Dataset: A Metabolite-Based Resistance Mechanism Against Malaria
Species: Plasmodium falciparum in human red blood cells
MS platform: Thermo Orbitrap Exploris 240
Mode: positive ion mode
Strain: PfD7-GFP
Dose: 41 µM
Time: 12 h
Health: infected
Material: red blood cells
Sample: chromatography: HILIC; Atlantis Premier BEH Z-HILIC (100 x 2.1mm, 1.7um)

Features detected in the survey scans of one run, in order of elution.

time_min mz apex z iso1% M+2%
14.97 838.611 1.2e5 - - -
14.97 801.313 1.0e5 - - -
14.97 837.495 1.0e5 - - -
14.97 896.349 9.8e4 - - -
14.97 755.199 7.6e4 - - -
14.99 759.201 2.9e5 - - -
14.99 794.630 2.7e5 - - -
14.99 892.175 2.2e5 - - -
14.99 893.529 1.6e5 - - -
14.99 842.999 1.3e5 - - -
14.99 93.501 9.3e4 - - -
14.99 895.465 8.8e4 - - -
14.99 849.330 8.6e4 - - -
15.00 797.947 3.0e5 - - -
15.00 885.409 2.7e5 - - -
15.00 395.122 1.5e5 - - -
15.00 779.426 1.4e5 - - -
15.00 805.738 1.3e5 - - -
15.00 843.109 1.3e5 - - -
15.00 151.096 1.1e5 - - -
15.00 805.845 1.0e5 - - -
15.00 849.941 9.9e4 - - -
15.00 760.296 8.1e4 - - -
15.00 70.065 8.0e4 - - -
15.02 846.719 2.3e5 - - -
15.02 758.500 1.7e5 - - -
15.02 723.096 1.4e5 - - -
15.02 688.456 1.2e5 - - -
15.02 779.882 9.7e4 - - -
15.02 765.403 9.3e4 - - -
15.02 892.584 8.6e4 - - -
15.02 846.551 7.6e4 - - -
15.03 837.052 1.6e5 - - -
15.03 793.102 1.2e5 - - -
15.03 894.409 1.2e5 - - -
15.03 765.303 1.2e5 - - -
15.03 794.366 1.1e5 - - -
15.03 849.163 1.1e5 - - -
15.03 802.472 1.1e5 - - -
15.03 813.163 9.9e4 - - -
15.03 801.364 9.8e4 - - -
15.03 885.630 8.7e4 - - -
15.05 758.600 1.2e5 - - -
15.05 887.762 1.1e5 - - -
15.06 841.999 2.0e5 - - -
15.06 850.169 1.7e5 - - -
15.06 886.409 1.3e5 - - -
15.06 886.291 1.1e5 - - -
15.06 813.110 1.1e5 - - -
15.06 837.440 1.1e5 - - -
15.06 889.349 1.0e5 - - -
15.06 837.608 9.2e4 - - -
15.06 848.554 8.8e4 - - -
15.08 688.501 2.1e5 - - -
15.08 839.331 1.7e5 - - -
15.08 796.683 1.4e5 - - -
15.08 893.701 1.4e5 - - -
15.08 756.650 9.9e4 - - -
15.09 797.895 2.7e5 - - -
15.09 840.110 2.2e5 - - -
15.09 754.299 1.3e5 - - -
15.09 839.444 1.2e5 - - -
15.09 844.887 1.0e5 - - -
15.11 723.335 2.6e5 - - -
15.11 885.465 1.5e5 3 92 -
15.11 894.580 8.0e4 - - -
15.11 137.045 7.0e4 - - -
15.12 838.608 1.8e5 - - -
15.12 723.382 1.5e5 - - -
15.12 756.951 1.4e5 - - -
15.12 347.228 1.1e5 - - -
15.12 838.442 1.1e5 - - -
15.12 858.226 1.0e5 - - -
15.12 795.683 9.6e4 - - -
15.12 886.582 9.1e4 - - -
15.12 894.466 8.1e4 - - -
15.12 251.185 6.6e4 - - -
15.14 757.602 4.3e5 - - -
15.14 795.104 1.9e5 - - -
15.14 843.164 1.6e5 - - -
15.14 896.818 1.2e5 - - -
15.14 887.291 1.1e5 - - -
15.14 755.149 9.0e4 - - -
15.15 758.349 2.4e5 - - -
15.15 839.554 2.3e5 - - -
15.15 887.938 2.3e5 1 69 -
15.15 794.262 1.7e5 - - -
15.15 838.554 1.5e5 - - -
15.15 210.110 1.1e5 - - -
15.15 812.949 9.5e4 - - -
15.17 796.052 3.1e5 - - -
15.17 794.578 2.8e5 1 68 -
15.17 891.586 2.5e5 - - -
15.17 760.097 1.9e5 - - -
15.17 843.274 1.8e5 - - -
15.17 793.997 1.7e5 1 50 -
15.17 800.630 1.1e5 - - -
15.17 888.881 1.1e5 - - -
15.19 799.579 4.5e5 - - -
15.19 858.113 1.8e5 - - -
15.19 794.524 1.7e5 - - -
15.19 756.600 1.3e5 - - -
15.19 895.466 1.1e5 - - -
15.19 98.981 8.6e4 - - -
15.20 805.476 2.4e5 - - -
15.20 839.610 2.1e5 - - -
15.20 839.775 1.7e5 - - -
15.20 887.526 1.6e5 1 70 -
15.20 839.163 1.3e5 - - -
15.22 838.886 3.8e5 - - -
15.22 319.072 2.9e5 - - -
15.22 64.016 2.5e5 - - -
15.22 721.096 2.3e5 - - -
15.22 795.526 2.2e5 - - -
15.22 888.467 1.8e5 - - -
15.22 891.468 1.7e5 - - -
15.22 858.170 1.6e5 - - -
15.22 795.261 9.3e4 - - -
15.22 813.109 9.3e4 - - -
15.22 885.291 9.1e4 - - -
15.23 125.986 3.7e5 - - -
15.23 798.105 3.3e5 - - -
15.23 757.702 2.4e5 - - -
15.23 888.350 2.0e5 - - -
15.23 795.420 1.8e5 - - -
15.23 759.702 1.7e5 - - -
15.23 794.154 1.4e5 - - -
15.23 793.839 1.3e5 - - -
15.23 886.465 1.3e5 - - -
15.23 839.220 1.2e5 - - -
15.23 836.443 1.1e5 - - -
15.23 792.998 9.3e4 - - -
15.23 758.151 8.7e4 - - -
15.23 166.086 6.7e4 - - -
15.25 721.240 3.9e5 - - -
15.25 802.419 2.6e5 - - -
15.25 837.387 2.0e5 2 102 -
15.25 839.666 1.9e5 - - -
15.25 756.399 1.8e5 - - -
15.25 850.615 1.6e5 - - -
15.25 893.759 1.5e5 - - -
15.26 843.219 2.4e5 - - -
15.26 844.108 2.0e5 - - -
15.26 896.585 1.9e5 - - -
15.26 199.180 1.5e5 - - -
15.26 886.408 1.5e5 - - -
15.26 847.053 1.4e5 - - -
15.26 779.335 1.3e5 - - -
15.26 890.236 9.4e4 - - -
15.26 801.578 8.5e4 - - -
15.28 799.685 2.1e5 - - -
15.28 796.579 1.8e5 - - -
15.28 840.055 1.6e5 - - -
15.28 892.702 1.5e5 - - -
15.28 849.995 9.9e4 - - -
15.29 758.250 2.4e5 - - -
15.29 890.117 2.4e5 - - -
15.29 721.048 2.0e5 - - -
15.29 847.720 1.2e5 - - -
15.31 405.009 2.8e5 - - -
15.31 723.145 2.7e5 - - -
15.31 837.941 2.2e5 - - -
15.31 800.365 1.6e5 - - -
15.31 779.791 1.5e5 - - -
15.31 889.409 1.4e5 - - -
15.31 422.035 1.3e5 - - -
15.31 589.043 1.3e5 - - -
15.31 793.262 1.2e5 - - -
15.31 886.643 1.1e5 - - -
15.31 894.642 8.0e4 - - -
15.32 584.088 4.8e5 - - -
15.32 759.501 4.7e5 - - -
15.32 838.163 3.9e5 - - -
15.32 896.702 2.7e5 - - -
15.32 756.550 2.6e5 - - -
15.32 885.688 2.4e5 - - -
15.32 843.109 1.9e5 - - -
15.32 794.419 1.8e5 - - -
15.32 887.231 1.8e5 - - -
15.32 882.464 1.5e5 - - -
15.32 758.600 1.4e5 2 102 -
15.32 843.055 1.3e5 - - -
15.32 798.843 1.3e5 - - -
15.32 688.456 1.2e5 - - -
15.32 846.549 1.1e5 - - -
15.34 796.526 2.4e5 - - -
15.34 800.420 2.3e5 - - -
15.34 892.351 1.9e5 - - -
15.34 799.944 1.8e5 - - -
15.34 850.111 1.7e5 - - -
15.34 760.048 1.6e5 - - -
15.34 798.737 1.5e5 - - -
15.34 793.313 1.5e5 - - -
15.34 88.550 8.6e4 - - -
15.35 894.231 2.8e5 - - -
15.35 839.332 1.6e5 - - -
15.35 858.226 8.0e4 - - -
15.37 841.999 2.6e5 - - -
15.37 846.662 2.3e5 3 113 -
15.37 858.282 2.0e5 - - -
15.37 799.786 1.6e5 - - -
15.37 846.054 1.4e5 - - -
15.37 845.052 1.4e5 - - -
15.38 798.473 2.5e5 - - -
15.38 805.793 1.9e5 - - -
15.38 837.496 1.3e5 - - -
15.38 801.364 1.3e5 - - -
15.40 800.260 3.2e5 - - -
15.40 850.448 2.4e5 - - -
15.40 688.501 1.9e5 - - -
15.40 796.685 1.8e5 - - -
15.40 838.387 1.8e5 - - -
15.40 839.832 1.7e5 - - -
15.40 779.335 1.6e5 - - -
15.40 688.410 1.4e5 - - -
15.40 793.051 1.0e5 - - -
15.42 799.736 2.5e5 - - -
15.42 758.150 1.5e5 - - -
15.42 858.170 1.5e5 - - -
15.42 801.314 1.1e5 - - -
15.43 844.608 4.2e5 - - -
15.43 838.330 2.3e5 - - -
15.43 723.240 2.0e5 - - -
15.43 756.449 1.9e5 - - -
15.43 839.276 1.8e5 - - -
15.43 885.465 1.8e5 - - -
15.43 756.399 1.8e5 - - -
15.43 802.419 1.7e5 - - -
15.43 844.830 1.6e5 - - -
15.43 892.468 1.3e5 - - -
15.43 793.419 1.1e5 - - -
15.43 887.113 9.9e4 - - -
15.43 756.750 9.9e4 - - -
15.43 144.956 8.8e4 - - -
15.45 759.752 3.5e5 - - -
15.45 794.208 2.8e5 - - -
15.45 797.841 2.7e5 - - -
15.45 799.839 2.2e5 - - -
15.45 794.368 2.0e5 - - -
15.45 837.444 1.9e5 - - -
15.45 887.350 1.9e5 - - -
15.45 762.147 9.4e4 - - -
15.46 797.633 2.8e5 - - -
15.46 894.525 2.0e5 - - -
15.46 837.053 1.9e5 - - -
15.46 847.052 1.6e5 - - -
15.46 794.261 1.4e5 - - -
15.46 845.941 1.4e5 - - -
15.48 837.998 2.5e5 - - -
15.48 797.789 2.3e5 1 75 -
15.48 888.408 2.1e5 - - -
15.48 857.168 2.0e5 - - -
15.48 844.885 1.6e5 - - -
15.48 757.900 1.5e5 - - -
15.48 847.940 1.4e5 - - -
15.48 793.735 1.3e5 - - -
15.48 98.961 9.5e4 - - -
15.49 723.287 3.1e5 - - -
15.49 794.629 3.0e5 - - -
15.49 758.601 2.7e5 - - -
15.49 887.525 2.7e5 - - -
15.49 896.583 2.4e5 - - -
15.49 837.218 1.7e5 - - -
15.49 797.737 1.7e5 - - -
15.49 760.249 1.6e5 - - -
15.49 896.817 1.6e5 - - -
15.49 886.586 1.1e5 - - -
15.51 840.221 3.3e5 - - -
15.51 723.192 2.8e5 - - -
15.51 838.275 1.9e5 - - -
15.51 882.518 1.2e5 - - -
15.51 836.218 1.1e5 - - -
15.52 723.431 2.0e5 - - -
15.52 798.632 1.7e5 - - -
15.52 896.466 1.6e5 - - -
15.54 185.983 4.1e5 - - -
15.54 840.166 2.5e5 - - -
15.54 754.248 2.0e5 - - -
15.54 798.893 2.0e5 - - -
15.54 838.443 1.6e5 - - -
15.54 754.949 1.3e5 - - -
15.55 186.981 1.7e5 - - -
15.55 798.841 1.4e5 - - -
15.55 754.299 1.1e5 - - -
15.55 896.172 8.7e4 - - -
15.57 721.049 3.9e5 - - -
15.57 794.736 3.3e5 - - -
15.57 842.888 3.3e5 - - -
15.57 858.225 1.7e5 - - -
15.57 839.165 1.7e5 - - -
15.57 892.587 1.7e5 - - -
15.57 882.632 1.2e5 - - -
15.58 802.471 3.6e5 - - -
15.58 793.945 2.8e5 - - -
15.58 857.268 2.8e5 - - -
15.58 794.155 2.5e5 - - -
15.58 755.149 2.1e5 - - -
15.58 845.774 1.9e5 - - -
15.58 754.498 1.7e5 - - -
15.58 721.621 1.0e5 - - -
15.60 798.053 2.9e5 - - -
15.60 894.349 2.2e5 - - -
15.60 798.683 2.2e5 - - -
15.60 723.335 2.0e5 - - -
15.60 846.496 1.3e5 - - -
15.60 256.175 1.1e5 - - -
15.61 846.830 3.5e5 - - -
15.61 839.498 2.7e5 - - -
15.61 887.290 2.6e5 - - -
15.61 889.056 2.6e5 - - -
15.61 843.164 1.8e5 - - -
15.63 844.662 2.9e5 - - -
15.63 805.740 2.8e5 - - -
15.63 894.468 2.6e5 - - -
15.63 758.451 2.5e5 - - -
15.63 842.999 2.1e5 - - -
15.63 845.941 2.0e5 - - -
15.63 882.464 1.9e5 - - -
15.63 839.333 1.9e5 - - -
15.63 756.650 1.8e5 - - -
15.63 805.529 1.7e5 - - -
15.63 837.109 1.7e5 - - -
15.63 765.353 1.6e5 - - -
15.65 840.610 5.4e5 - - -
15.65 893.818 3.4e5 - - -
15.65 798.105 3.0e5 - - -
15.65 759.702 2.9e5 - - -
15.65 298.187 2.8e5 - - -
15.65 757.702 2.5e5 - - -
15.65 721.525 2.3e5 - - -
15.65 756.350 2.2e5 - - -
15.65 757.752 1.9e5 - - -
15.65 887.585 1.6e5 - - -
15.65 804.364 1.5e5 - - -
15.65 795.209 1.4e5 - - -
15.66 799.997 3.1e5 - - -
15.66 847.108 2.5e5 2 57 -
15.66 802.261 2.1e5 - - -
15.66 837.387 1.9e5 - - -
15.68 850.615 2.4e5 - - -
15.69 802.313 2.8e5 - - -
15.69 795.579 1.7e5 - - -
15.69 896.820 1.3e5 - - -
15.69 886.879 1.3e5 - - -
15.71 794.946 3.3e5 - - -
15.71 801.418 2.0e5 - - -
15.71 840.110 2.0e5 - - -
15.71 849.387 1.9e5 - - -
15.71 487.212 1.8e5 - - -
15.72 842.110 4.2e5 - - -
15.72 756.550 4.1e5 - - -
15.72 797.948 3.9e5 - - -
15.72 891.412 3.5e5 - - -
15.72 892.879 3.4e5 - - -
15.72 794.894 3.2e5 - - -
15.72 756.500 3.0e5 - - -
15.72 839.278 2.8e5 - - -
15.72 723.478 2.7e5 - - -
15.72 799.943 2.4e5 - - -
15.72 794.049 2.3e5 - - -
15.72 845.496 2.3e5 2 87 -
15.72 896.289 2.0e5 - - -
15.72 793.157 1.8e5 - - -
15.72 882.353 1.6e5 - - -
15.74 756.401 3.2e5 - - -
15.74 843.331 3.0e5 - - -
15.74 794.577 2.8e5 - - -
15.74 886.467 2.7e5 - - -
15.74 887.231 2.6e5 - - -
15.74 798.632 2.5e5 - - -
15.74 723.239 1.9e5 - - -
15.74 802.523 1.6e5 - - -
15.74 88.585 1.3e5 - - -
15.75 890.352 5.2e5 1 75 -
15.75 893.994 3.9e5 - - -
15.75 721.430 3.9e5 - - -
15.75 838.275 3.7e5 3 83 -
15.75 793.997 3.2e5 - - -
15.75 886.350 2.8e5 - - -
15.75 795.947 2.0e5 - - -
15.75 845.828 1.7e5 - - -
15.75 848.052 1.6e5 - - -
15.75 796.631 1.6e5 - - -
15.77 796.211 5.1e5 - - -
15.77 837.442 5.0e5 2 57 -
15.77 794.683 4.8e5 - - -
15.77 885.799 3.8e5 - - -
15.77 800.156 3.6e5 - - -
15.77 858.393 3.5e5 - - -
15.77 839.553 3.1e5 - - -
15.77 93.482 3.0e5 - - -
15.77 896.643 3.0e5 - - -
15.77 893.878 2.9e5 - - -
15.77 758.400 2.3e5 - - -
15.77 886.524 2.2e5 - - -
15.77 886.408 2.1e5 - - -
15.77 795.157 2.1e5 - - -
15.77 893.759 1.9e5 - - -
15.77 846.607 1.8e5 - - -
15.77 886.291 1.6e5 - - -
